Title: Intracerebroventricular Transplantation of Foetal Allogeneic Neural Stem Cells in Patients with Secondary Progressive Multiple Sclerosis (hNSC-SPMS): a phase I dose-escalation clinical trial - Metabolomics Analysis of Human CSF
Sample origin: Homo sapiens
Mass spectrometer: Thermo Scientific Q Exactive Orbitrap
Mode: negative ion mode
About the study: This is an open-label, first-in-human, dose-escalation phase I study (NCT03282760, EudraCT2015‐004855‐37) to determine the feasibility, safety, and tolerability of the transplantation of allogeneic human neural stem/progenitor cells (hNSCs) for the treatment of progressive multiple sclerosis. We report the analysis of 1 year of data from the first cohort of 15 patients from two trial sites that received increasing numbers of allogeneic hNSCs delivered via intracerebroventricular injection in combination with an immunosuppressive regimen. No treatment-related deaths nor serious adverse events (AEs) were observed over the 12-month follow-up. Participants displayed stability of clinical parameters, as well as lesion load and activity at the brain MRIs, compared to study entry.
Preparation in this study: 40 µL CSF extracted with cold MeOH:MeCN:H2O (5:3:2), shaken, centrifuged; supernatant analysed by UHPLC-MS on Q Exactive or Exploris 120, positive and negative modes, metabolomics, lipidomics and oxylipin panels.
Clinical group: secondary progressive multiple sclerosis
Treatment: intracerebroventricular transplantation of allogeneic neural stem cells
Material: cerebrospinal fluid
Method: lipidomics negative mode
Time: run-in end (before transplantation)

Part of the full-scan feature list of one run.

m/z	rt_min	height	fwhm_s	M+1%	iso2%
231.1432	4.51	7.4e3	5	-	-
526.2534	4.52	6.1e4	61	-	-
305.0234	4.52	4.7e4	60	-	-
139.0061	4.52	4.3e4	66	-	-
417.1926	4.52	4.1e4	51	-	-
387.0269	4.52	3.6e4	35	-	-
173.8851	4.52	1.3e4	28	-	-
357.1417	4.52	1.3e4	58	-	-
340.2037	4.52	1.3e4	56	-	-
145.0860	4.52	9.6e3	21	-	-
859.7075	4.52	9.4e3	6	-	-
597.1003	4.52	8.5e3	3	-	-
208.1089	4.52	8.4e3	3	-	-
195.8105	4.52	7.2e3	3	-	-
162.8417	4.52	7.1e3	5	-	-
134.8935	4.52	6.6e3	9	-	-
299.2594	4.52	1.6e4	31	-	-
279.1639	4.52	1.1e4	28	-	-
719.1501	4.52	8.3e3	7	-	-
183.1385	4.52	8.0e3	3	-	-
174.9540	4.52	7.8e3	3	-	-
205.9973	4.52	7.7e3	2	-	-
737.3475	4.52	7.0e3	2	-	-
293.1802	4.53	2.3e4	67	-	-
376.1857	4.53	1.8e4	43	-	-
747.1372	4.53	8.1e3	8	-	-
159.9781	4.53	6.4e3	4	-	-
166.9930	4.54	2.9e4	88	-	-
464.2378	4.54	1.4e4	35	-	-
320.9551	4.54	9.1e3	15	-	-
197.1179	4.54	8.8e3	4	-	-
243.0535	4.54	8.0e3	3	-	-
210.0664	4.55	8.8e3	8	-	-
511.2343	4.55	4.3e4	67	-	-
501.2057	4.55	3.7e4	53	-	-
345.0349	4.55	1.2e4	12	-	-
385.1730	4.55	1.1e4	13	-	-
438.1774	4.56	1.3e4	41	-	-
239.1588	4.56	1.3e4	51	-	-
418.1961	4.56	1.1e4	37	-	-
290.9695	4.56	1.1e4	27	-	-
659.3235	4.56	8.4e3	2	-	-
582.1049	4.56	8.2e3	8	-	-
205.0901	4.57	1.5e4	60	-	-
197.8075	4.57	1.1e4	15	-	-
221.8424	4.57	9.2e3	11	-	-
391.1922	4.57	9.1e3	13	-	-
279.2335	4.57	8.9e3	9	-	-
439.1534	4.57	8.2e3	3	-	-
168.9134	4.57	7.8e3	7	-	-
298.2473	4.57	6.6e3	3	-	-
646.1320	4.57	1.1e4	25	-	-
702.3373	4.57	9.9e3	20	-	-
128.0341	4.57	8.4e3	19	-	-
320.9976	4.57	8.3e3	13	-	-
250.0480	4.57	7.2e3	4	-	-
227.1077	4.58	4.6e4	68	-	-
502.2088	4.58	1.3e4	53	-	-
195.8105	4.58	9.7e3	3	-	-
463.1981	4.58	9.5e3	6	-	-
353.2008	4.58	8.9e3	3	-	-
243.1967	4.58	8.8e3	17	-	-
291.0077	4.58	6.9e3	3	-	-
311.1692	4.59	9.5e4	67	-	-
414.1587	4.59	1.7e4	28	-	-
512.2376	4.59	1.7e4	50	-	-
302.1482	4.59	1.5e4	29	-	-
307.1949	4.59	1.3e4	54	-	-
196.8423	4.59	1.3e4	38	-	-
286.0006	4.59	1.1e4	20	-	-
510.1201	4.59	9.4e3	14	-	-
159.1018	4.59	8.9e3	24	-	-
207.1387	4.59	8.7e3	10	-	-
295.2284	4.59	8.5e3	8	-	-
288.0311	4.60	6.2e4	62	-	-
453.1695	4.60	4.1e4	60	-	-
701.3342	4.60	1.9e4	28	-	-
417.3229	4.60	1.7e4	34	-	-
223.3766	4.60	1.2e4	4	-	-
209.0852	4.60	1.1e4	64	-	-
227.9731	4.60	8.1e3	4	-	-
574.1105	4.60	8.7e3	5	-	-
330.2919	4.60	8.1e3	11	-	-
304.9778	4.60	7.5e3	7	-	-
643.5763	4.60	7.2e3	4	-	-
477.2139	4.61	3.3e4	48	-	-
572.1127	4.61	1.8e4	27	-	-
255.8225	4.61	1.2e4	29	-	-
743.3813	4.61	7.9e3	8	-	-
649.0103	4.62	1.0e4	19	-	-
285.1136	4.62	9.7e3	7	-	-
297.2804	4.62	7.6e3	4	-	-
156.9110	4.62	7.1e3	3	-	-
719.3445	4.63	1.5e4	49	-	-
535.4056	4.63	1.2e4	8	-	-
359.1504	4.63	1.2e4	36	-	-
423.1932	4.63	8.3e3	5	-	-
142.0499	4.63	8.0e3	5	-	-
130.8881	4.63	6.5e3	4	-	-
551.0333	4.64	1.3e4	26	-	-
582.9808	4.64	8.5e3	4	-	-
222.6778	4.64	7.3e3	4	-	-
548.4250	4.64	9.3e3	12	-	-
227.1288	4.64	8.4e3	4	-	-
213.1130	4.64	7.4e3	2	-	-
497.1680	4.65	9.3e3	33	-	-
261.1459	4.65	9.1e3	16	-	-
213.1242	4.65	8.7e3	3	-	-
597.1006	4.65	7.9e3	2	-	-
183.0365	4.65	7.8e3	5	-	-
445.2401	4.66	8.1e3	3	-	-
659.3237	4.66	7.7e3	3	-	-
618.4849	4.66	1.0e4	8	-	-
585.2863	4.66	8.6e3	4	-	-
243.1603	4.66	7.7e3	5	-	-
289.0330	4.67	8.7e3	10	-	-
519.2968	4.68	1.3e4	68	-	-
656.1607	4.68	7.6e3	5	-	-
179.9550	4.68	3.2e4	40	-	-
161.9128	4.68	9.8e3	12	-	-
173.9888	4.68	9.2e3	5	-	-
189.9791	4.68	7.7e3	4	-	-
220.9958	4.69	2.1e4	4	-	-
279.0398	4.69	1.2e4	7	-	-
126.0549	4.69	7.8e3	9	-	-
202.0983	4.69	6.8e3	4	-	-
192.9582	4.70	4.7e4	29	-	-
189.9839	4.70	3.6e4	7	-	-
178.9424	4.70	1.7e4	9	-	-
205.9615	4.70	1.7e4	6	-	-
320.9550	4.70	1.5e4	3	-	-
194.9553	4.70	1.5e4	6	-	-
222.9522	4.70	1.2e4	32	-	-
168.9134	4.70	9.5e3	4	-	-
175.9681	4.70	9.1e3	3	-	-
176.9804	4.70	8.5e4	28	13	41
189.0069	4.70	6.9e4	5	-	-
203.9996	4.70	5.5e4	29	-	-
188.0097	4.70	4.8e4	5	19	-
344.9996	4.70	4.6e4	3	18	-
159.0142	4.70	4.2e4	4	-	-
315.0066	4.70	4.2e4	3	20	30
162.9646	4.70	3.4e4	31	-	-
157.0349	4.70	3.3e4	4	-	-
188.9713	4.70	3.0e4	4	-	-
330.9839	4.70	2.3e4	4	-	-
195.9328	4.70	1.7e4	37	-	-
164.9624	4.70	1.6e4	88	-	-
300.9905	4.70	1.4e4	3	-	-
334.9707	4.70	1.2e4	3	-	-
331.9967	4.70	1.1e4	3	-	-
205.9975	4.70	1.0e4	3	-	-
173.9943	4.70	9.2e3	2	-	-
259.1218	4.70	8.9e3	5	-	-
192.9945	4.70	8.5e3	4	-	-
343.0377	4.71	1.0e5	3	32	28
222.9768	4.71	8.0e4	3	-	-
329.0222	4.71	7.1e4	3	28	28
359.0154	4.71	5.7e4	3	18	16
219.9773	4.71	2.9e4	26	-	-
254.9978	4.71	2.6e4	3	-	-
379.0044	4.71	2.4e4	3	-	-
364.9890	4.71	2.3e4	3	-	-
279.0761	4.71	1.5e4	3	-	-
171.0142	4.71	1.4e4	25	-	-
224.9740	4.71	1.4e4	3	-	-
274.9917	4.71	1.4e4	2	-	-
212.9477	4.71	1.3e4	2	-	-
350.9733	4.71	1.2e4	2	-	-
223.9769	4.71	1.2e4	3	-	-
374.9927	4.71	9.6e3	2	-	-
174.9541	4.71	8.4e3	3	-	-
243.1968	4.71	7.3e3	10	-	-
237.9925	4.72	3.6e4	3	-	-
243.9533	4.72	2.6e4	5	-	-
254.9488	4.72	2.3e4	3	-	-
303.0228	4.72	1.8e4	2	-	-
341.1098	4.72	1.6e4	3	-	-
434.2188	4.72	1.1e4	13	-	-
411.0245	4.72	1.0e4	12	-	-
231.0363	4.72	9.2e3	2	-	-
283.0291	4.73	1.2e5	3	14	-
269.0135	4.73	7.1e4	3	-	-
238.9898	4.73	4.6e4	3	-	-
238.8919	4.73	4.2e4	3	-	-
194.9814	4.73	3.1e4	3	-	-
299.0067	4.73	2.7e4	3	-	-
178.9501	4.73	2.6e4	2	-	-
351.0168	4.73	2.6e4	3	-	-
365.0326	4.73	2.5e4	3	-	-
311.0019	4.73	2.5e4	2	-	-
318.9946	4.73	2.4e4	4	-	-
172.9573	4.73	2.2e4	3	-	-
289.0071	4.73	2.1e4	3	-	-
400.9992	4.73	2.0e4	2	-	-
260.9540	4.73	2.0e4	3	-	-
215.0047	4.73	1.9e4	4	-	-
161.0097	4.73	1.9e4	3	-	-
386.9833	4.73	1.7e4	2	-	-
284.9911	4.73	1.7e4	3	-	-
